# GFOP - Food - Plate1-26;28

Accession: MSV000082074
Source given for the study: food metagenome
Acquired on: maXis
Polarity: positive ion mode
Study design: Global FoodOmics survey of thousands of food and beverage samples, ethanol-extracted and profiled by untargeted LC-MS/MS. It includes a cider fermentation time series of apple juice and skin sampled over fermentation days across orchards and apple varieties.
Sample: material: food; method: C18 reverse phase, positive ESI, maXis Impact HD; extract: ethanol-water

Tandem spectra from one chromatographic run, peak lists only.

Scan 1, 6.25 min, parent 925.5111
-----
127.0380 0.106
141.0173 0.144
145.0486 0.298
159.0280 0.054
163.0594 0.091
189.1629 0.041
201.1636 0.051
203.1782 0.064
217.1941 0.084
365.3195 0.054
405.3519 0.226
406.3553 0.069
423.3625 1.000
424.3656 0.335
425.3698 0.045
441.3736 0.038
567.4044 0.086
599.3948 0.071
-----

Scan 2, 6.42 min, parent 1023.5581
-----
129.0537 0.062
145.0483 0.402
147.0646 0.105
177.1615 0.072
189.1635 0.077
191.1792 0.100
203.1790 0.094
205.1950 0.055
207.1739 0.055
217.1944 0.187
218.1963 0.057
407.3684 1.000
408.3703 0.344
409.3740 0.067
425.3787 0.260
426.3852 0.102
601.4110 0.175
602.4095 0.057
-----

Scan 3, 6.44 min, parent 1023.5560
-----
129.0540 0.059
145.0492 0.345
147.0664 0.087
177.1618 0.097
189.1633 0.090
191.1781 0.164
201.1630 0.054
203.1792 0.116
205.1936 0.060
217.1962 0.159
279.1078 0.067
407.3680 1.000
408.3705 0.400
409.3758 0.065
425.3782 0.228
426.3800 0.096
601.4116 0.110
602.4127 0.058
-----

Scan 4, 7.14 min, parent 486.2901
-----
95.0856 0.021
98.9833 0.054
109.1001 0.030
155.0099 0.122
173.0203 0.057
239.2357 0.034
313.2731 1.000
314.2756 0.189
315.2756 0.024
-----

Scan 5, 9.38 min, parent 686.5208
-----
233.2274 0.040
234.2216 0.069
244.2245 0.052
245.2303 0.028
250.2515 0.126
262.2536 1.000
263.2540 0.182
264.2611 0.032
280.2624 0.135
281.2666 0.044
476.4498 0.046
488.4491 0.210
489.4484 0.078
490.4554 0.066
506.4598 0.184
507.4608 0.065
668.5181 0.045
669.5070 0.028
-----

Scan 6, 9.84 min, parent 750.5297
-----
148.9976 0.059
180.1390 0.058
184.0725 0.482
278.1107 0.080
311.2545 0.093
313.2669 0.084
337.2779 0.077
352.1537 0.133
467.3743 0.158
575.4487 0.077
575.5053 1.000
576.5076 0.390
577.5106 0.141
590.3846 0.104
591.4948 0.059
609.5108 0.067
610.5084 0.059
615.4946 0.081
-----

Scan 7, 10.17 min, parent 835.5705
-----
95.0852 0.032
109.1005 0.044
121.0998 0.036
133.1006 0.032
135.1160 0.052
159.1150 0.030
184.0724 0.048
259.2050 0.065
261.2215 0.195
262.2228 0.032
333.2420 0.061
335.2583 1.000
336.2611 0.240
337.2700 0.101
595.4717 0.121
596.4773 0.054
613.4838 0.149
614.4884 0.071
-----

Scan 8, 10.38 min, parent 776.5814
-----
184.0727 1.000
185.0766 0.047
519.2925 0.029
773.5204 0.237
774.5225 0.121
776.5800 0.112
-----

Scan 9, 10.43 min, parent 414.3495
-----
122.0707 0.027
123.0780 0.040
137.0586 0.022
150.0665 0.200
151.0742 1.000
152.0796 0.155
153.0543 0.076
165.0900 0.029
175.0734 0.028
177.0914 0.042
191.1062 0.222
192.1082 0.025
205.1220 0.057
414.3494 0.288
-----

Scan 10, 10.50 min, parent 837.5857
-----
95.0834 0.045
109.1012 0.059
184.0728 0.091
243.2108 0.046
259.2046 0.059
261.2202 0.298
262.2231 0.045
263.2362 0.087
333.2414 0.046
335.2574 0.796
336.2610 0.198
337.2729 1.000
338.2787 0.221
339.2850 0.059
597.4912 0.254
598.4868 0.121
615.5001 0.291
616.5036 0.137
-----

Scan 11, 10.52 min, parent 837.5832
-----
135.1156 0.058
147.1153 0.072
184.0731 0.235
259.2061 0.052
261.2201 0.263
262.2240 0.051
263.2327 0.088
335.2569 1.000
336.2590 0.153
337.2733 0.975
338.2770 0.265
339.2820 0.116
575.5011 0.062
597.4904 0.280
598.4962 0.126
599.4991 0.105
615.4985 0.279
616.5018 0.160
-----

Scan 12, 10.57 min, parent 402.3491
-----
108.0570 0.039
109.0636 0.033
121.0633 0.049
123.0435 0.033
136.0504 0.305
137.0584 1.000
138.0653 0.446
139.0678 0.048
149.0599 0.042
149.0940 0.049
150.0665 0.137
151.0709 0.048
159.0770 0.030
163.0747 0.112
177.0906 0.778
178.0929 0.111
191.1065 0.041
402.3488 0.565
-----

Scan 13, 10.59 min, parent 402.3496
-----
107.0482 0.026
108.0563 0.035
109.0631 0.034
121.0636 0.038
123.0435 0.029
136.0508 0.313
137.0585 1.000
138.0657 0.389
139.0692 0.040
149.0589 0.047
149.0948 0.055
150.0663 0.144
151.0733 0.039
163.0741 0.098
177.0902 0.683
178.0939 0.093
191.1057 0.051
402.3494 0.460
-----

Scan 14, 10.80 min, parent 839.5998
-----
135.1161 0.021
184.0721 0.049
245.2237 0.027
261.2216 0.055
263.2375 0.066
335.2576 0.096
336.2622 0.029
337.2731 1.000
338.2763 0.218
339.2867 0.158
340.2962 0.024
599.5021 0.272
600.5078 0.117
601.5074 0.026
613.4773 0.020
617.5119 0.199
618.5169 0.092
619.5211 0.022
-----

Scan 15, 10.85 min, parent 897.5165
-----
519.2379 0.088
520.2454 0.289
533.2553 0.329
534.2584 0.110
547.2344 0.112
548.2769 0.118
592.2698 0.323
593.2756 0.779
594.2806 0.322
607.2576 0.216
742.4112 0.137
797.4291 0.532
798.4302 0.245
799.4343 0.086
863.5162 0.111
879.5064 0.161
880.5140 0.148
897.5168 1.000
-----

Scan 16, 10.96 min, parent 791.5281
-----
184.0724 0.048
313.2746 0.020
337.2734 0.051
338.2861 0.017
339.2970 0.028
473.1583 0.031
483.2881 0.017
511.2911 0.076
535.2874 0.084
536.2892 0.039
601.5148 0.038
615.4898 0.033
789.5134 0.037
789.5584 0.084
791.5292 1.000
-----

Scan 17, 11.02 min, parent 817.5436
-----
184.0720 1.000
185.0753 0.065
338.2776 0.032
339.2905 0.037
535.2818 0.041
537.2993 0.034
573.4800 0.034
575.5040 0.031
688.4610 0.058
689.4606 0.036
784.5855 0.033
800.5834 0.043
817.5440 0.542
-----

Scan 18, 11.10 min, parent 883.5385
-----
533.2556 0.300
534.2583 0.129
535.2581 0.033
592.2672 0.260
593.2756 1.000
594.2795 0.415
595.2857 0.109
863.5115 0.040
864.5173 0.029
865.5276 0.245
866.5334 0.144
867.5297 0.045
879.5029 0.100
880.5101 0.281
881.5164 0.211
883.5357 0.424
-----

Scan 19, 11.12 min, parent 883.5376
-----
533.2552 0.207
534.2577 0.121
535.2564 0.028
592.2667 0.297
593.2764 1.000
594.2797 0.444
595.2824 0.107
599.5034 0.036
863.5101 0.121
864.5170 0.095
865.5274 0.120
866.5297 0.092
867.5404 0.024
879.5070 0.123
880.5085 0.277
881.5168 0.270
883.5356 0.255
-----

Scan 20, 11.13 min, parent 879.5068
-----
533.2538 0.245
534.2548 0.076
592.2677 0.332
593.2762 1.000
594.2781 0.339
595.2834 0.062
863.5187 0.126
864.5163 0.048
865.5233 0.057
879.5058 0.544
-----

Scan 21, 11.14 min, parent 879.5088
-----
533.2551 0.246
534.2604 0.081
592.2679 0.275
593.2757 1.000
594.2807 0.336
595.2850 0.057
863.5096 0.116
864.5115 0.072
865.5269 0.035
879.5062 0.625
-----

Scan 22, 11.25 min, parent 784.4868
-----
167.9784 0.100
185.9901 0.036
263.2375 0.019
323.1886 0.019
325.2117 0.049
337.2749 0.029
339.2882 0.038
439.2206 0.060
441.2332 0.029
482.2629 0.018
504.2475 0.060
506.2663 0.025
599.5102 0.081
600.5062 0.054
601.4966 0.017
601.5377 0.017
741.4429 0.028
784.4872 1.000
-----

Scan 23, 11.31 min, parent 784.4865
-----
167.9800 0.055
185.9896 0.029
323.1920 0.037
325.2179 0.043
439.2206 0.071
441.2414 0.022
502.2340 0.023
504.2457 0.055
506.2618 0.033
599.5071 0.079
600.5042 0.036
601.5089 0.016
741.4550 0.015
784.4889 1.000
-----

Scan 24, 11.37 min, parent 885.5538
-----
533.2546 0.329
534.2584 0.143
535.2622 0.041
592.2675 0.373
593.2756 0.970
594.2798 0.315
595.2837 0.080
865.5297 0.029
867.4360 0.032
867.5444 0.649
868.5441 0.431
869.5526 0.118
870.5604 0.042
882.5336 0.027
883.5315 0.031
885.5546 1.000
-----

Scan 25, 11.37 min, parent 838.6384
-----
184.0731 0.023
307.2650 0.020
339.2847 0.020
559.2940 0.022
599.4943 0.033
600.5056 0.019
615.4958 0.017
835.6060 0.025
838.6382 1.000
-----

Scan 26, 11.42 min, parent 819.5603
-----
184.0733 0.058
262.2523 0.052
263.2369 0.033
280.2652 0.117
281.2676 0.025
298.2755 0.072
537.2993 0.099
538.3087 0.024
618.5812 0.043
619.5853 0.040
636.5936 0.300
637.5945 0.174
638.6016 0.027
643.5297 0.033
654.6039 0.138
655.6057 0.078
656.6077 0.037
819.5601 1.000
-----

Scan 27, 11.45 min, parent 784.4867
-----
115.9606 0.015
167.9773 0.051
184.0714 0.024
185.9921 0.050
323.2000 0.019
324.1926 0.017
325.2096 0.027
437.2085 0.020
439.2275 0.039
441.2303 0.038
482.2641 0.017
502.2312 0.021
504.2431 0.035
506.2648 0.044
599.5030 0.044
600.5024 0.030
741.4484 0.025
784.4855 1.000
-----

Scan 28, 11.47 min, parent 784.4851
-----
167.9777 0.058
176.9871 0.016
184.0730 0.039
185.9892 0.038
323.1938 0.028
325.2120 0.041
326.2189 0.017
437.2085 0.019
439.2246 0.044
441.2331 0.030
502.2333 0.026
504.2474 0.037
505.2444 0.017
506.2638 0.039
599.5064 0.044
741.4524 0.024
742.4739 0.018
784.4869 1.000
-----

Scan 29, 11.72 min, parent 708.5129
-----
439.2021 0.056
440.2098 0.021
495.2669 0.597
496.2707 0.200
497.2766 0.046
551.3294 0.869
552.3329 0.300
553.3307 0.056
607.3916 1.000
608.3923 0.403
609.3948 0.092
639.4961 0.033
663.4536 0.938
664.4576 0.412
665.4608 0.085
708.5178 0.026
-----

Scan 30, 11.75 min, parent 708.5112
-----
439.2054 0.108
440.2066 0.030
495.2656 0.604
496.2682 0.187
497.2719 0.035
551.3287 0.882
552.3321 0.326
553.3335 0.061
607.3915 1.000
608.3953 0.407
609.3955 0.078
663.4551 0.876
664.4572 0.469
665.4622 0.091
708.5109 0.025
-----

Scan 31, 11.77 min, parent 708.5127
-----
439.2032 0.094
440.2071 0.022
495.2665 0.649
496.2701 0.209
497.2745 0.034
551.3285 0.873
552.3315 0.342
553.3381 0.054
607.3917 1.000
608.3950 0.415
609.3983 0.085
663.4540 0.910
664.4579 0.476
665.4600 0.097
708.5101 0.026
-----

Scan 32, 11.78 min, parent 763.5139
-----
101.0701 1.000
120.9648 0.353
138.9755 0.041
145.9957 0.057
164.0072 0.949
182.0199 0.042
439.2230 0.060
441.2419 0.056
599.5039 0.560
600.5066 0.219
621.4867 0.905
622.4907 0.252
623.4921 0.087
639.4985 0.044
719.4631 0.517
720.4617 0.181
721.4739 0.046
763.5070 0.373
-----

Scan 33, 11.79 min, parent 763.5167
-----
101.0700 1.000
102.0730 0.045
120.9657 0.370
145.9940 0.063
164.0075 0.890
439.2226 0.044
441.2353 0.052
599.5033 0.582
600.5075 0.220
601.5126 0.047
621.4859 0.747
622.4873 0.330
623.4911 0.054
639.4968 0.055
719.4619 0.486
720.4647 0.193
721.4729 0.048
763.5105 0.345
-----

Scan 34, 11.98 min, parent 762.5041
-----
120.9649 0.382
145.9962 0.062
164.0070 1.000
182.0162 0.043
437.2047 0.036
438.2069 0.031
441.2349 0.033
599.5059 0.586
600.5067 0.227
601.5081 0.036
621.4850 0.718
622.4874 0.300
623.4918 0.072
641.5063 0.073
642.5170 0.032
719.4628 0.476
720.4641 0.223
762.5072 0.801
-----

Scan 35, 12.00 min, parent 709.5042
-----
90.9743 0.034
495.2671 0.055
551.3331 0.046
552.3261 0.030
607.3862 0.087
608.3781 0.024
641.5126 1.000
642.5180 0.411
643.5197 0.080
644.5192 0.029
663.4088 0.037
663.4532 0.146
664.4523 0.053
705.8022 0.032
706.1359 0.028
706.4678 0.037
-----

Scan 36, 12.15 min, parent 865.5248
-----
533.2548 0.342
534.2573 0.127
535.2614 0.023
592.2682 0.321
593.2758 0.729
594.2794 0.338
595.2799 0.045
865.5292 1.000
-----

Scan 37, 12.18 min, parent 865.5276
-----
533.2539 0.306
534.2582 0.119
535.2638 0.020
592.2684 0.282
593.2759 0.799
594.2791 0.292
595.2823 0.058
865.5268 1.000
-----

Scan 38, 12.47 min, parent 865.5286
-----
264.0224 0.029
307.2672 0.034
533.2507 0.151
534.2617 0.054
592.2670 0.284
593.2770 1.000
594.2801 0.357
595.2781 0.097
619.4675 0.056
620.4668 0.044
743.4691 0.114
802.5362 0.158
803.5275 0.041
863.5273 0.031
865.5193 0.632
-----

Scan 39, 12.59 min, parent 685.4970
-----
343.2286 0.052
617.5141 1.000
618.5135 0.430
683.5240 0.174
-----

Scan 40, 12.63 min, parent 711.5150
-----
90.9734 0.032
327.2236 0.028
573.4946 0.049
643.5297 1.000
644.5298 0.491
645.5314 0.139
-----

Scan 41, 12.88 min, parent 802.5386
-----
86.0947 0.099
146.9804 0.835
161.1306 0.036
164.9888 0.052
184.0717 0.208
463.2208 0.035
502.3367 0.037
597.4888 0.302
598.4875 0.095
619.4717 0.751
620.4711 0.362
621.4668 0.063
743.4661 0.657
744.4678 0.224
745.4713 0.094
802.5405 1.000
-----

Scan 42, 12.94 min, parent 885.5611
-----
283.0174 0.160
284.0225 0.045
307.2627 0.036
439.2207 0.034
547.2366 0.713
548.2339 0.207
579.2603 0.054
599.5012 0.039
606.2461 0.246
607.1519 0.032
607.2544 1.000
608.2617 0.316
609.2664 0.083
822.5724 0.031
857.5626 0.064
882.5214 0.056
885.5541 0.582
-----

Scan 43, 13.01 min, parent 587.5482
-----
587.5485 1.000
-----
